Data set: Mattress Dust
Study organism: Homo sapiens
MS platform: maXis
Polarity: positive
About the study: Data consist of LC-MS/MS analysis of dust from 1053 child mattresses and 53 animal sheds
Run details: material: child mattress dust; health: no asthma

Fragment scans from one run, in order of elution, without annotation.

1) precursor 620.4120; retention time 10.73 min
133.087 | 4; 144.078 | 5; 166.091 | 7; 177.111 | 7; 221.139 | 4; 283.272 | 3; 377.220 | 3; 499.354 | 2; 613.341 | 2; 620.411 | 100

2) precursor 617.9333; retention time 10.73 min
124.082 | 26; 133.085 | 89; 144.075 | 70; 166.089 | 67; 177.114 | 100; 210.119 | 31; 221.141 | 27; 283.263 | 27; 377.216 | 41; 419.225 | 35; 421.237 | 22; 613.353 | 24; 615.439 | 68

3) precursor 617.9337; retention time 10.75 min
133.086 | 100; 144.077 | 37; 166.091 | 53; 177.112 | 79; 188.104 | 22; 221.139 | 23; 283.266 | 36; 289.165 | 21; 333.185 | 38; 377.220 | 33; 421.236 | 20; 441.356 | 56; 569.326 | 20; 615.444 | 86

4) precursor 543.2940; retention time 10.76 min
142.939 | 5; 419.313 | 1; 423.346 | 4; 424.348 | 2; 463.335 | 3; 543.294 | 100

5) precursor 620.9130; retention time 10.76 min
133.086 | 6; 144.077 | 7; 177.112 | 5; 283.259 | 5; 377.214 | 7; 441.355 | 17; 442.356 | 8; 620.912 | 100

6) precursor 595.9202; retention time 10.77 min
133.086 | 57; 144.077 | 74; 166.090 | 100; 177.115 | 87; 188.103 | 54; 255.230 | 33; 269.250 | 51; 377.219 | 45; 419.213 | 29; 421.246 | 40; 543.380 | 26

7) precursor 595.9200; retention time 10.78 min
124.083 | 28; 133.086 | 66; 144.077 | 39; 177.114 | 100; 188.101 | 48; 221.138 | 39; 255.230 | 58; 265.171 | 25; 269.247 | 55; 333.193 | 32; 377.217 | 47; 378.226 | 31; 421.239 | 25; 569.316 | 33

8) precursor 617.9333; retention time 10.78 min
133.085 | 58; 144.079 | 45; 177.112 | 100; 221.136 | 31; 283.261 | 34; 333.183 | 27; 377.213 | 32; 378.220 | 29; 441.355 | 48

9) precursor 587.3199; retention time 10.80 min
133.088 | 2; 142.938 | 2; 283.262 | 2; 467.370 | 8; 468.375 | 2; 507.361 | 3; 587.319 | 100

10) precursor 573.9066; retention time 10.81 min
133.086 | 100; 144.077 | 55; 166.089 | 32; 177.115 | 48; 188.101 | 43; 221.139 | 31; 333.183 | 25; 334.191 | 25; 377.214 | 33; 421.241 | 23; 571.418 | 24

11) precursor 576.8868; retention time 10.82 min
133.086 | 5; 144.077 | 5; 166.091 | 4; 177.112 | 5; 188.102 | 4; 197.230 | 4; 227.199 | 4; 253.218 | 4; 255.230 | 4; 281.248 | 5; 283.265 | 6; 309.279 | 7; 421.233 | 4; 441.353 | 4; 576.885 | 100

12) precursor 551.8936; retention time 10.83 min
133.087 | 100; 144.077 | 87; 166.092 | 53; 177.114 | 41; 178.116 | 39; 188.101 | 35; 199.167 | 51; 210.119 | 35; 221.137 | 33; 255.231 | 93; 311.294 | 33; 333.187 | 42; 377.212 | 34; 421.253 | 36; 525.285 | 52
